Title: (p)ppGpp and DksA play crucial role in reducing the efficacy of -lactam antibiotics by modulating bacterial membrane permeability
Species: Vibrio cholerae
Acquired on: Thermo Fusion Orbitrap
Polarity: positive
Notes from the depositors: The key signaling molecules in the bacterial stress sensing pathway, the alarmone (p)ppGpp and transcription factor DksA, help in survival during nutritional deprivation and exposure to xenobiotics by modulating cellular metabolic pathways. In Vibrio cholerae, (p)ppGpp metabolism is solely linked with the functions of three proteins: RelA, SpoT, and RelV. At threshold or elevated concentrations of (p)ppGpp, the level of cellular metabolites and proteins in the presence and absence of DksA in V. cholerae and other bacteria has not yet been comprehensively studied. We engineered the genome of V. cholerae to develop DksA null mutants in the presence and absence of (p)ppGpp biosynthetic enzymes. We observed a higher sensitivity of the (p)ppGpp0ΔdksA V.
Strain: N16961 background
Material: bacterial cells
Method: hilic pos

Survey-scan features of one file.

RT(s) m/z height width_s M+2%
330 269.1608 1.6e4 18 -
330 297.9048 1.4e4 7 -
330 130.0499 1.3e4 18 -
330 106.0500 1.2e4 9 -
330 197.1285 1.1e4 7 -
330 88.0394 1.0e4 11 -
330 209.1761 7.7e3 12 -
330 131.1180 7.3e3 20 -
332 193.9980 4.0e4 11 -
332 364.1368 2.6e4 7 -
332 198.0873 2.5e4 7 -
332 178.0241 1.6e4 9 -
332 532.7879 1.5e4 12 -
332 79.9899 1.4e4 183 -
332 622.6943 1.2e4 12 -
332 458.8556 1.0e4 12 -
332 512.8196 9.4e3 12 -
332 497.8539 7.6e3 11 -
332 117.1136 7.5e3 34 -
332 141.0659 6.2e3 11 -
332 590.7469 6.0e3 11 -
333 472.8320 4.7e4 14 -
333 98.9843 3.9e4 12 -
333 454.8607 3.7e4 14 -
333 456.8580 3.2e4 14 -
333 530.7906 2.5e4 14 -
333 286.1762 2.4e4 18 -
333 202.1438 2.0e4 7 -
333 620.6971 1.8e4 14 -
333 604.7231 1.7e4 14 -
333 364.9543 1.3e4 11 -
333 291.0216 1.1e4 12 -
333 384.1531 1.0e4 16 -
333 400.8974 9.9e3 12 -
333 307.9990 9.9e3 11 -
333 308.9938 9.6e3 11 -
333 618.6997 9.4e3 11 -
333 134.0601 7.6e3 7 -
333 664.6792 6.8e3 11 -
333 586.7521 6.7e3 7 -
333 306.2429 5.6e3 12 -
335 136.0758 7.1e4 9 -
335 165.0546 7.1e4 9 -
335 346.1973 4.9e4 12 -
335 153.1023 2.7e4 7 -
335 203.0217 2.4e4 9 -
335 148.0394 2.4e4 11 -
335 544.7673 2.3e4 12 -
335 428.1317 2.1e4 7 -
335 257.9929 1.7e4 7 -
335 548.7618 1.6e4 14 -
335 474.8294 1.5e4 12 -
335 123.0441 1.5e4 7 -
335 223.1189 1.4e4 9 -
335 678.6557 1.4e4 12 -
335 244.1656 1.4e4 11 -
335 185.9952 1.2e4 7 -
335 680.6530 1.2e4 12 -
335 331.9257 1.2e4 7 -
335 438.8868 1.1e4 12 -
335 232.0007 1.1e4 7 -
335 150.0550 9.9e3 7 -
335 165.0659 9.4e3 7 -
335 440.8841 9.2e3 11 -
335 754.5853 8.7e3 11 -
335 752.5886 8.6e3 9 -
335 278.1963 8.1e3 11 -
335 259.2129 7.2e3 9 -
335 108.0809 6.5e3 77 -
337 380.9281 6.6e4 14 -
337 470.8347 5.1e4 14 -
337 606.9760 4.4e4 12 -
337 173.0210 3.5e4 14 -
337 546.7645 3.2e4 14 -
337 591.0021 2.7e4 12 -
337 688.1564 2.5e4 9 -
337 528.7934 2.5e4 14 -
337 553.0461 2.2e4 11 -
337 158.1176 1.8e4 7 -
337 680.9084 1.7e4 11 -
337 205.1183 1.6e4 9 -
337 315.2832 1.5e4 5 -
337 606.7205 1.3e4 12 -
337 682.9057 1.1e4 11 -
337 358.9372 9.9e3 11 -
337 696.6269 9.7e3 11 -
337 531.0645 9.6e3 9 -
337 183.0615 9.0e3 50 -
337 127.0867 8.6e3 30 -
337 143.9948 8.4e3 39 -
337 754.8412 8.3e3 11 -
337 196.0968 7.2e3 7 -
337 518.2822 6.6e3 7 -
339 191.9824 5.8e4 9 -
339 398.8996 5.8e4 14 -
339 569.0203 5.8e4 12 -
339 362.1211 3.4e4 7 -
339 382.9256 3.0e4 12 -
339 176.0084 2.1e4 9 -
339 162.1125 1.9e4 7 -
339 664.9347 1.8e4 11 -
339 423.9211 1.6e4 12 -
339 142.0863 1.4e4 9 -
339 130.0863 1.3e4 20 -
339 220.1543 1.1e4 7 -
339 514.8167 9.0e3 11 -
339 666.9319 8.4e3 9 -
339 198.1601 7.9e3 7 -
339 382.9818 6.8e3 11 -
339 186.1489 6.7e3 9 -
340 344.2657 5.7e4 58 -
340 204.1594 2.4e4 11 -
340 174.1489 1.5e4 9 -
340 284.0531 1.4e4 9 -
340 318.8552 6.9e3 11 -
340 127.0979 6.1e3 16 -
342 199.0012 3.3e4 52 -
342 222.9406 2.3e4 16 -
342 127.0503 2.1e4 11 -
342 180.9784 1.9e4 36 -
342 246.0973 1.7e4 9 -
342 199.0390 1.5e4 48 -
342 209.1761 6.9e3 16 -
342 260.8965 6.6e3 11 -
342 185.0213 6.4e3 37 -
342 75.0999 6.1e3 11 -
344 165.0509 8.4e4 52 15
344 228.1707 4.2e4 7 -
344 122.9246 3.9e4 64 -
344 227.2230 2.6e4 50 -
344 166.1339 2.0e4 9 -
344 142.0350 1.9e4 53 -
344 376.8580 1.9e4 9 -
344 434.8165 1.3e4 7 -
344 84.0809 1.3e4 64 -
344 432.8190 1.1e4 9 -
344 184.1808 1.1e4 57 -
344 166.0517 1.1e4 44 -
344 175.1078 1.0e4 12 -
344 334.8291 9.4e3 21 -
344 213.9345 9.4e3 37 -
344 292.8864 8.6e3 11 -
344 158.9965 7.3e3 25 -
344 204.9276 6.5e3 27 -
344 244.2497 6.2e3 14 -
346 158.0125 8.9e4 50 -
346 218.9433 8.2e4 27 -
346 206.0482 7.3e4 11 -
346 262.9719 6.2e4 9 -
346 146.1652 5.6e4 32 -
346 196.9524 5.1e4 34 -
346 300.9278 3.8e4 11 -
346 284.9538 2.6e4 9 -
346 98.9755 2.4e4 37 -
346 374.8604 2.4e4 9 -
346 246.9980 2.4e4 9 -
346 338.9815 2.2e4 7 -
346 358.8864 1.7e4 9 -
346 450.7904 1.4e4 9 -
346 336.9045 1.4e4 7 -
346 220.9414 1.4e4 27 -
346 177.0870 1.4e4 7 -
346 448.7930 1.4e4 9 -
346 124.0244 1.4e4 41 -
346 154.0050 1.3e4 39 -
346 145.0972 1.2e4 16 -
346 360.8838 1.1e4 7 -
346 508.7489 1.1e4 7 -
346 316.9204 1.0e4 20 -
346 417.2344 9.7e3 25 -
346 170.1288 9.6e3 66 -
346 248.8377 8.6e3 12 -
346 524.7231 8.5e3 7 -
346 202.9693 8.4e3 36 -
346 298.7258 8.2e3 11 -
346 323.0076 8.2e3 7 -
346 276.2534 7.8e3 34 -
346 204.2202 7.5e3 27 -
346 460.2402 7.3e3 16 -
346 172.9079 6.7e3 16 -
346 271.8059 6.3e3 18 -
346 400.6705 6.2e3 12 -
346 323.2987 5.7e3 59 -
346 125.0710 5.6e3 9 -
346 329.1727 5.6e3 23 -
348 174.1601 5.8e4 46 -
348 294.9294 4.4e4 23 -
348 129.1387 2.6e4 28 -
348 120.1020 2.5e4 7 -
348 301.0256 1.9e4 7 -
348 184.0455 1.3e4 30 -
348 220.9016 1.2e4 55 -
348 128.0707 1.2e4 20 -
348 112.1122 1.1e4 30 -
348 332.8943 1.1e4 28 -
348 278.9520 1.1e4 27 -
348 169.0374 1.1e4 130 -
348 246.8405 1.1e4 32 -
348 302.7508 1.0e4 25 -
348 141.1023 9.7e3 11 -
348 372.9466 7.2e3 9 -
348 228.8180 7.1e3 28 -
348 171.1129 6.8e3 18 -
348 268.8315 6.8e3 12 -
348 620.4419 6.3e3 11 -
349 200.0230 9.2e4 37 -
349 314.9880 3.5e4 12 -
349 213.2074 2.8e4 30 -
349 362.1922 2.1e4 9 -
349 199.1917 1.9e4 43 -
349 243.1340 1.7e4 9 -
349 229.1547 1.5e4 7 -
349 244.7920 1.3e4 21 -
349 299.0141 1.3e4 12 -
349 318.7248 1.2e4 14 -
349 388.9206 1.2e4 14 -
349 270.8849 1.1e4 21 -
349 300.7534 1.0e4 28 -
349 172.0757 1.0e4 9 -
349 562.4830 9.5e3 11 -
349 112.9785 9.5e3 62 -
349 217.1071 8.1e3 87 -
349 162.8995 7.7e3 21 -
349 73.0762 7.6e3 43 -
349 376.6836 7.5e3 12 -
349 326.7380 7.3e3 11 -
349 296.9276 6.6e3 18 -
349 158.1652 6.6e3 30 -
349 421.6684 6.1e3 12 -
349 116.9860 5.7e3 12 -
349 320.7222 5.7e3 12 -
351 209.1285 6.6e4 9 -
351 296.0295 4.2e4 7 -
351 120.9663 3.4e4 46 -
351 534.2773 3.3e4 7 -
351 178.8735 2.5e4 23 -
351 242.7948 2.1e4 20 -
351 236.1493 2.1e4 9 -
351 220.0638 1.6e4 7 -
351 278.9555 1.4e4 25 -
351 403.2190 1.3e4 12 -
351 226.8208 1.3e4 21 -
351 528.3029 1.2e4 7 -
351 316.7274 1.1e4 20 -
351 168.8622 1.0e4 21 -
351 558.4887 8.5e3 11 -
351 345.7385 7.3e3 11 -
351 384.6964 6.5e3 12 -
351 250.8653 6.0e3 12 -
353 332.1816 3.6e4 9 -
353 184.1445 3.2e4 34 -
353 127.1231 2.2e4 62 -
353 130.0976 2.2e4 73 -
353 207.0976 2.2e4 9 -
353 178.9508 1.4e4 7 -
353 429.2340 1.3e4 9 -
353 314.2173 1.1e4 52 -
353 324.7406 7.3e3 12 -
353 250.8079 6.7e3 16 -
353 306.2429 6.3e3 14 -
355 94.9297 7.8e4 27 -
355 160.9014 5.1e4 23 -
355 323.0987 2.6e4 7 -
355 336.8447 2.3e4 7 -
355 248.1241 1.6e4 11 -
355 104.9924 1.4e4 39 -
355 96.9279 1.4e4 21 -
355 303.1664 1.2e4 7 -
355 175.1329 1.2e4 156 -
355 345.2690 1.1e4 46 -
355 144.9275 8.8e3 20 -
355 255.2432 7.5e3 12 -
355 474.2562 7.3e3 21 -
356 786.1646 7.9e4 7 -
356 259.0925 7.4e4 7 -
356 335.0043 5.7e4 7 -
356 213.0870 2.6e4 7 -
356 348.1766 2.1e4 12 -
356 304.1504 1.7e4 19 -
356 85.0762 1.7e4 9 -
356 218.1136 1.5e4 7 -
356 78.9558 1.5e4 20 -
356 191.1036 1.1e4 34 -
356 389.2033 1.0e4 9 -
356 141.1638 9.7e3 147 -
356 445.1202 9.4e3 68 -
356 173.0921 8.4e3 14 -
356 216.0867 8.2e3 9 -
356 71.0857 8.0e3 200 -
356 203.1026 7.9e3 12 -
356 405.1982 7.6e3 7 -
358 318.1660 7.9e4 9 -
358 148.0418 5.4e4 14 -
358 344.0912 4.3e4 7 -
358 359.0072 3.4e4 9 -
358 392.9676 2.9e4 9 -
358 810.1333 2.4e4 9 -
358 163.0714 2.3e4 7 -
358 299.1004 2.2e4 9 -
358 390.9882 2.1e4 7 -
358 394.9645 2.0e4 7 -
358 356.1219 1.8e4 11 -
358 337.0564 1.7e4 9 -
358 376.1017 1.6e4 19 -
358 248.1857 7.3e3 28 -
358 309.2273 7.1e3 23 -
358 517.2617 5.6e3 9 -
360 355.0115 8.2e4 9 -
360 357.0084 4.8e4 9 -
360 806.0783 3.5e4 7 -
360 923.4616 2.4e4 9 -
360 375.1876 1.8e4 11 -
360 334.1610 1.4e4 16 -
360 290.8814 1.4e4 9 -
360 361.1719 1.2e4 9 -
360 358.1974 1.2e4 12 -
360 265.0853 8.6e3 9 -
360 537.1655 6.8e3 27 -
360 136.1050 6.1e3 23 -
362 220.0815 5.1e4 9 -
362 401.0609 4.9e4 7 -
362 206.1023 2.5e4 9 -
362 194.1387 1.8e4 11 -
362 206.0668 1.8e4 269 -
362 470.0473 1.7e4 7 -
362 256.0694 1.4e4 11 -
362 215.1390 1.1e4 7 -
364 630.0709 8.5e4 7 -
364 635.9909 6.8e4 7 -
364 719.3094 5.7e4 9 -
364 359.2653 4.7e4 9 -
364 189.1234 3.8e4 9 -
364 261.9281 3.5e4 9 -
364 923.7118 2.5e4 11 -
364 192.1594 2.3e4 16 -
364 500.0579 1.6e4 7 -
364 288.1554 1.4e4 14 -
364 241.1182 1.3e4 9 -
364 285.1444 1.3e4 7 -
364 320.1453 1.0e4 11 -
365 148.0435 7.4e4 7 -
365 290.1347 5.0e4 9 -
365 375.1148 4.5e4 7 -
365 147.0764 3.9e4 5 -
365 525.1830 3.1e4 7 -
365 227.0339 3.0e4 7 -
365 227.1026 2.7e4 7 -
365 134.0812 2.6e4 9 -
365 258.1449 2.5e4 12 -
365 200.1757 2.4e4 9 -
365 344.1817 2.3e4 9 -
365 648.2722 2.1e4 7 -
365 556.0247 1.7e4 11 -
365 285.1082 1.4e4 7 -
365 199.2056 9.2e3 80 -
365 172.1526 8.7e3 28 -
367 880.1898 8.0e4 7 -
367 174.8864 7.7e4 9 -
367 147.5831 7.4e4 7 -
367 148.5404 7.2e4 7 -
367 295.1137 6.2e4 7 -
367 103.0755 6.0e4 195 -
367 457.1119 5.8e4 11 -
367 918.1458 5.6e4 5 -
367 132.0768 4.5e4 5 -
367 146.0811 4.3e4 9 -
367 327.1065 4.2e4 7 -
367 469.2771 4.1e4 27 -
367 212.8423 4.1e4 5 -
367 85.0285 3.6e4 7 -
367 384.1880 3.3e4 7 -
367 315.1088 3.2e4 11 -
367 117.0660 2.9e4 7 -
367 328.0907 2.8e4 7 -
367 164.0918 2.4e4 11 -
367 195.1128 2.3e4 12 -
367 306.0754 2.3e4 9 -
367 316.1503 2.2e4 7 -
367 285.0982 2.0e4 12 -
367 252.1887 1.7e4 306 -
367 101.0598 1.7e4 299 -
367 391.2844 1.4e4 101 -
367 263.1239 1.4e4 7 -
367 151.0965 1.3e4 66 -
367 610.1843 1.3e4 126 -
367 116.0166 1.1e4 71 -
367 153.1274 9.6e3 37 -
367 211.1917 8.8e3 39 -
367 176.0927 8.7e3 26 -
369 300.0593 8.5e4 7 -
369 157.0608 8.3e4 9 -
369 253.1295 7.6e4 12 -
369 213.1234 7.3e4 14 -
369 314.0749 7.1e4 7 -
369 74.0602 6.3e4 12 -
369 148.0375 5.6e4 9 -
369 162.1125 5.1e4 11 -
369 159.0765 4.9e4 7 -
369 134.0448 4.6e4 9 -
369 422.0361 4.6e4 11 -
